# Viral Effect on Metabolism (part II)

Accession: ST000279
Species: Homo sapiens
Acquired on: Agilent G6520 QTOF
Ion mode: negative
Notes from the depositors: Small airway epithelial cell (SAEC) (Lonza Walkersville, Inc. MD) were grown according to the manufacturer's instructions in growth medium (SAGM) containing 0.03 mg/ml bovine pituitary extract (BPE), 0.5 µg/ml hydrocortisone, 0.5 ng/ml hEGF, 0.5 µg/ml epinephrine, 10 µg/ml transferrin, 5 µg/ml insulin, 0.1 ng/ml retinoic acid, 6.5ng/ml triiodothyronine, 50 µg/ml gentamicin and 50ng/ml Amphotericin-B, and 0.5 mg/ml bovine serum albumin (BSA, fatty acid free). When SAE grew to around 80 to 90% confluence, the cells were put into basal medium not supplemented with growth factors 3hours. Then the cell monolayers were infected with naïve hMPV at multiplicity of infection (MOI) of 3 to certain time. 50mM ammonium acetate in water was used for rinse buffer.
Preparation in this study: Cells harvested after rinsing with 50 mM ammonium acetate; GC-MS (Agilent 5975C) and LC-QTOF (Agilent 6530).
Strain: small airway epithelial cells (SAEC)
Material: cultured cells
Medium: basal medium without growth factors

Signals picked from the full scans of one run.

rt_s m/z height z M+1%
686 343.129 1.2e3 - -
687 291.095 2.4e3 - -
687 258.985 2.0e3 - -
687 419.157 1.2e3 - -
687 318.149 1.1e3 - -
688 333.064 2.4e3 - -
688 201.024 1.5e3 - -
688 373.001 1.5e3 - -
688 248.052 1.2e3 - -
688 353.180 1.1e3 - -
688 592.328 1.1e3 - -
689 286.102 1.7e3 - -
689 475.299 1.5e3 - -
689 347.214 1.3e3 - -
689 478.969 1.1e3 - -
689 349.092 1.0e3 - -
690 515.294 2.2e3 - -
690 276.941 1.6e3 - -
690 307.028 1.4e3 - -
690 495.275 1.2e3 - -
690 665.336 1.2e3 - -
690 444.975 1.0e3 - -
691 203.056 2.6e3 - -
691 444.971 1.2e3 - -
691 501.264 1.0e3 - -
692 192.068 2.0e3 - -
692 228.104 1.4e3 - -
692 275.104 1.3e3 - -
692 412.994 1.2e3 - -
692 185.153 1.1e3 - -
693 463.293 1.4e3 - -
693 217.003 1.4e3 - -
693 358.166 1.3e3 - -
693 418.255 1.2e3 - -
693 404.235 1.1e3 - -
693 371.185 1.0e3 - -
693 267.035 1.0e3 - -
694 475.292 1.2e3 - -
694 430.976 1.1e3 - -
695 243.076 1.4e3 - -
695 174.955 1.1e3 - -
696 98.952 2.4e3 - -
696 275.055 1.6e3 - -
696 472.258 1.4e3 - -
696 351.094 1.1e3 - -
697 474.261 1.1e3 - -
698 515.290 2.3e3 - -
698 173.105 1.8e3 - -
699 665.341 1.2e3 - -
699 273.033 1.1e3 - -
699 625.394 1.0e3 - -
699 127.001 1.0e3 - -
700 497.276 1.4e3 - -
700 689.383 1.2e3 - -
700 498.266 1.1e3 - -
700 430.966 1.0e3 - -
701 156.987 2.4e3 - -
701 286.912 1.4e3 - -
702 305.030 2.0e3 - -
703 397.015 1.1e3 - -
703 271.026 1.1e3 - -
704 274.056 2.5e3 - -
704 246.900 1.2e3 - -
705 325.022 1.9e3 - -
705 248.048 1.5e3 - -
705 220.887 1.4e3 - -
705 196.990 1.1e3 - -
705 145.208 1.1e3 - -
706 238.095 1.6e3 - -
706 178.983 1.2e3 - -
706 267.035 1.2e3 - -
706 495.280 1.2e3 - -
707 275.103 1.4e3 - -
707 365.237 1.4e3 - -
708 531.283 1.4e3 - -
709 463.284 1.4e3 - -
709 445.258 1.1e3 - -
709 468.273 1.0e3 - -
710 609.356 1.4e3 - -
710 276.050 1.3e3 - -
710 366.844 1.1e3 - -
711 663.356 2.0e3 - -
711 635.358 1.6e3 - -
711 476.319 1.2e3 - -
711 302.947 1.1e3 - -
712 192.070 1.7e3 - -
712 352.862 1.5e3 - -
712 291.052 1.3e3 - -
712 706.994 1.1e3 - -
712 664.349 1.0e3 - -
713 474.261 1.3e3 - -
713 258.921 1.1e3 - -
714 211.064 1.6e3 - -
714 286.914 1.5e3 - -
714 334.143 1.4e3 - -
714 176.929 1.3e3 - -
714 462.273 1.1e3 - -
715 435.287 1.9e3 - -
715 488.278 1.6e3 - -
716 262.953 2.5e3 - -
